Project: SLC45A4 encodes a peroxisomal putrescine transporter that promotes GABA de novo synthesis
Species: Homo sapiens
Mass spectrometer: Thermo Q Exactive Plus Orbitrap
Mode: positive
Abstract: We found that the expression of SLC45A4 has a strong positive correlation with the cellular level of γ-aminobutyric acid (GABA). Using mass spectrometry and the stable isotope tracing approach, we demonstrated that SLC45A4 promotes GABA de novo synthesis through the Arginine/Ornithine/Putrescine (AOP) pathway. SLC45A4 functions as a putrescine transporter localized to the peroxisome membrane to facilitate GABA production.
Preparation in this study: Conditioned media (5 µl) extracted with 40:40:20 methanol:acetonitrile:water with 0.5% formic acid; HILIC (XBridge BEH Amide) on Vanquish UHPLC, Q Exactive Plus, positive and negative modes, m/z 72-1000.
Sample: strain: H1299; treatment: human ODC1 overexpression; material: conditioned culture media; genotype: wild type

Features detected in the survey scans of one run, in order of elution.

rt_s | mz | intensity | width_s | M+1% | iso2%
937 | 113.108 | 1.8e5 | 114 | - | -
937 | 139.012 | 8.3e4 | 19 | - | -
938 | 225.072 | 1.6e5 | 24 | - | -
938 | 451.289 | 6.9e4 | 33 | - | -
938 | 124.024 | 4.5e4 | 11 | - | -
938 | 253.128 | 1.6e5 | 64 | - | -
938 | 206.028 | 1.0e5 | 26 | - | -
938 | 222.113 | 6.7e4 | 348 | - | -
938 | 140.002 | 1.1e5 | 26 | - | -
938 | 150.113 | 5.7e4 | 243 | - | -
939 | 183.062 | 7.9e4 | 25 | - | -
939 | 200.989 | 5.0e4 | 37 | - | -
939 | 179.128 | 4.5e4 | 2 | - | -
939 | 184.046 | 1.5e5 | 19 | - | -
939 | 155.076 | 5.2e4 | 95 | - | -
940 | 300.646 | 4.4e4 | 3 | - | -
940 | 120.102 | 5.7e4 | 69 | - | -
940 | 247.227 | 4.9e4 | 8 | - | -
940 | 329.007 | 4.4e4 | 14 | - | -
941 | 90.092 | 1.6e5 | 347 | - | -
941 | 416.249 | 1.3e5 | 65 | - | -
941 | 298.186 | 1.3e5 | 379 | - | -
941 | 430.265 | 8.7e4 | 167 | - | -
941 | 318.264 | 7.2e4 | 161 | - | -
941 | 134.118 | 6.9e4 | 61 | - | -
941 | 344.192 | 5.6e4 | 7 | - | -
941 | 157.170 | 5.5e4 | 75 | - | -
941 | 284.134 | 4.9e4 | 19 | - | -
941 | 240.131 | 4.8e4 | 7 | - | -
941 | 89.116 | 4.8e4 | 116 | - | -
941 | 241.148 | 4.4e4 | 42 | - | -
941 | 116.046 | 2.3e5 | 32 | - | -
941 | 87.067 | 6.0e4 | 33 | - | -
941 | 156.949 | 6.0e4 | 27 | - | -
941 | 255.120 | 5.2e4 | 17 | - | -
942 | 104.107 | 1.3e5 | 118 | - | -
942 | 165.076 | 1.6e5 | 115 | - | -
942 | 191.092 | 5.2e4 | 36 | - | -
942 | 206.103 | 4.4e4 | 9 | - | -
943 | 402.234 | 1.0e5 | 77 | - | -
943 | 386.239 | 9.0e4 | 140 | - | -
943 | 343.647 | 7.9e4 | 21 | - | -
943 | 298.150 | 7.2e4 | 120 | - | -
943 | 119.082 | 7.2e4 | 79 | - | -
943 | 211.095 | 6.1e4 | 20 | - | -
943 | 240.108 | 6.0e4 | 49 | - | -
943 | 205.107 | 5.0e4 | 22 | - | -
943 | 327.201 | 4.7e4 | 4 | - | -
943 | 437.793 | 4.7e4 | 2 | - | -
943 | 113.046 | 1.4e5 | 474 | - | -
943 | 121.040 | 8.9e4 | 86 | - | -
943 | 98.061 | 6.7e4 | 170 | - | -
943 | 162.113 | 5.1e4 | 58 | - | -
943 | 296.171 | 5.0e4 | 7 | - | -
943 | 153.077 | 4.9e4 | 7 | - | -
943 | 224.128 | 2.1e5 | 202 | - | -
943 | 144.102 | 9.4e4 | 177 | - | -
943 | 132.077 | 9.1e4 | 119 | - | -
943 | 244.166 | 8.2e4 | 38 | - | -
943 | 147.113 | 6.6e4 | 61 | - | -
943 | 211.133 | 5.6e4 | 101 | - | -
943 | 222.149 | 4.7e4 | 3 | - | -
943 | 236.149 | 4.6e4 | 8 | - | -
943 | 325.186 | 4.5e4 | 5 | - | -
943 | 407.262 | 4.5e4 | 3 | - | -
944 | 112.040 | 6.6e4 | 105 | - | -
944 | 145.097 | 8.6e4 | 176 | - | -
944 | 204.123 | 7.1e4 | 137 | - | -
944 | 342.177 | 5.5e4 | 24 | - | -
944 | 134.056 | 5.3e4 | 14 | - | -
944 | 143.082 | 5.1e4 | 90 | - | -
944 | 76.076 | 5.0e4 | 40 | - | -
944 | 113.054 | 4.4e4 | 10 | - | -
944 | 136.062 | 2.2e5 | 542 | - | -
944 | 162.076 | 1.9e5 | 83 | - | -
944 | 254.160 | 1.9e5 | 343 | - | -
944 | 152.071 | 1.3e5 | 158 | - | -
944 | 143.057 | 1.1e5 | 418 | - | -
944 | 161.081 | 8.4e4 | 159 | - | -
944 | 160.097 | 7.5e4 | 109 | - | -
944 | 227.089 | 7.4e4 | 79 | - | -
944 | 203.053 | 6.9e4 | 85 | - | -
944 | 259.115 | 6.5e4 | 121 | - | -
944 | 241.105 | 6.2e4 | 57 | - | -
944 | 281.159 | 6.1e4 | 96 | - | -
944 | 218.139 | 5.7e4 | 95 | - | -
944 | 75.101 | 5.1e4 | 34 | - | -
944 | 191.103 | 4.7e4 | 13 | - | -
944 | 170.137 | 4.6e4 | 5 | - | -
945 | 234.170 | 1.5e5 | 41 | - | -
945 | 138.055 | 9.0e4 | 139 | - | -
945 | 252.171 | 8.7e4 | 42 | - | -
945 | 175.119 | 7.5e4 | 61 | - | -
945 | 158.067 | 6.7e4 | 29 | - | -
945 | 103.039 | 6.6e4 | 134 | - | -
945 | 131.082 | 6.3e4 | 137 | - | -
945 | 245.100 | 5.0e4 | 7 | - | -
945 | 183.113 | 4.7e4 | 46 | - | -
945 | 392.265 | 4.4e4 | 4 | - | -
945 | 140.057 | 4.4e4 | 3 | - | -
945 | 137.046 | 2.3e5 | 641 | - | -
945 | 235.118 | 1.8e5 | 144 | - | -
945 | 99.045 | 9.0e4 | 148 | - | -
945 | 266.160 | 5.2e4 | 23 | - | -
945 | 168.066 | 5.0e4 | 25 | - | -
945 | 266.124 | 4.6e4 | 26 | - | -
945 | 111.081 | 8.4e4 | 135 | - | -
945 | 117.066 | 6.6e4 | 125 | - | -
945 | 246.170 | 4.7e4 | 20 | - | -
945 | 126.055 | 4.4e4 | 3 | - | -
946 | 119.086 | 6.9e4 | 11 | - | -
946 | 139.135 | 4.6e4 | 6 | - | -
946 | 187.108 | 4.4e4 | 6 | - | -
946 | 158.922 | 5.0e4 | 7 | - | -
946 | 113.035 | 1.1e5 | 80 | - | -
946 | 262.907 | 8.2e4 | 18 | - | -
946 | 150.076 | 6.8e4 | 151 | - | -
946 | 188.092 | 6.6e4 | 161 | - | -
946 | 111.017 | 4.9e4 | 5 | - | -
947 | 199.046 | 7.0e4 | 90 | - | -
947 | 259.129 | 5.0e4 | 13 | - | -
947 | 167.118 | 4.8e4 | 12 | - | -
947 | 194.103 | 1.7e5 | 169 | - | -
947 | 141.041 | 1.4e5 | 25 | - | -
947 | 222.062 | 1.1e5 | 48 | - | -
947 | 96.056 | 6.1e4 | 340 | - | -
947 | 161.092 | 5.4e4 | 10 | - | -
947 | 178.072 | 4.5e4 | 15 | - | -
947 | 198.062 | 4.4e4 | 7 | - | -
947 | 184.097 | 5.2e4 | 16 | - | -
948 | 261.131 | 4.6e4 | 7 | - | -
949 | 132.066 | 6.7e4 | 92 | - | -
949 | 117.030 | 5.1e4 | 30 | - | -
949 | 211.096 | 7.3e4 | 4 | - | -
949 | 202.108 | 5.5e4 | 22 | - | -
949 | 437.793 | 5.3e4 | 8 | - | -
949 | 189.124 | 5.0e4 | 22 | - | -
949 | 174.113 | 1.3e5 | 159 | - | -
949 | 221.139 | 1.1e5 | 155 | - | -
949 | 415.780 | 4.5e4 | 3 | - | -
950 | 86.061 | 1.7e5 | 153 | - | -
950 | 237.134 | 6.8e4 | 163 | - | -
950 | 351.178 | 4.8e4 | 3 | - | -
950 | 202.994 | 4.7e4 | 8 | - | -
950 | 175.108 | 8.5e4 | 116 | - | -
950 | 89.054 | 6.8e4 | 120 | - | -
950 | 158.056 | 5.1e4 | 18 | - | -
950 | 173.092 | 4.5e4 | 11 | - | -
950 | 210.097 | 8.6e4 | 146 | - | -
950 | 159.077 | 6.7e4 | 73 | - | -
950 | 185.118 | 6.4e4 | 144 | - | -
950 | 148.061 | 5.4e4 | 15 | - | -
951 | 90.056 | 2.2e5 | 94 | - | -
951 | 130.050 | 1.1e5 | 83 | - | -
951 | 164.092 | 9.6e4 | 139 | - | -
951 | 146.093 | 6.8e4 | 43 | - | -
951 | 208.118 | 6.1e4 | 354 | - | -
951 | 280.175 | 5.9e4 | 44 | - | -
951 | 206.028 | 5.1e4 | 4 | - | -
951 | 145.061 | 8.3e4 | 71 | - | -
951 | 201.124 | 5.2e4 | 30 | - | -
951 | 169.002 | 4.5e4 | 5 | - | -
951 | 131.045 | 1.5e5 | 98 | - | -
951 | 120.066 | 1.2e5 | 75 | - | -
951 | 180.087 | 7.3e4 | 79 | - | -
952 | 146.081 | 1.3e5 | 124 | - | -
952 | 211.096 | 7.3e4 | 3 | - | -
952 | 159.113 | 5.7e4 | 166 | - | -
953 | 88.040 | 9.4e4 | 169 | - | -
953 | 112.076 | 6.1e4 | 167 | - | -
953 | 158.922 | 4.5e4 | 3 | - | -
953 | 176.103 | 9.4e4 | 34 | - | -
953 | 392.265 | 5.0e4 | 7 | - | -
954 | 211.096 | 7.3e4 | 5 | - | -
954 | 344.207 | 6.6e4 | 82 | - | -
954 | 176.092 | 5.8e4 | 36 | - | -
954 | 191.092 | 4.4e4 | 5 | - | -
954 | 342.212 | 8.1e4 | 182 | - | -
954 | 154.086 | 5.5e4 | 96 | - | -
954 | 187.144 | 5.1e4 | 50 | - | -
954 | 239.164 | 4.5e4 | 3 | - | -
955 | 473.302 | 5.8e4 | 6 | - | -
955 | 173.081 | 4.8e4 | 11 | - | -
955 | 236.150 | 4.8e4 | 5 | - | -
955 | 395.239 | 4.6e4 | 7 | - | -
956 | 106.050 | 6.4e4 | 63 | - | -
956 | 237.164 | 4.4e4 | 5 | - | -
956 | 178.108 | 8.3e4 | 184 | - | -
956 | 255.207 | 5.1e4 | 10 | - | -
956 | 181.134 | 4.5e4 | 2 | - | -
957 | 97.040 | 1.7e5 | 332 | - | -
957 | 351.178 | 5.5e4 | 9 | - | -
957 | 400.254 | 4.8e4 | 2 | - | -
957 | 181.123 | 4.6e4 | 3 | - | -
957 | 209.139 | 4.4e4 | 16 | - | -
957 | 147.077 | 1.8e5 | 67 | - | -
957 | 190.108 | 5.1e4 | 22 | - | -
957 | 206.067 | 5.0e4 | 71 | - | -
957 | 197.128 | 5.0e4 | 81 | - | -
957 | 407.263 | 4.4e4 | 5 | - | -
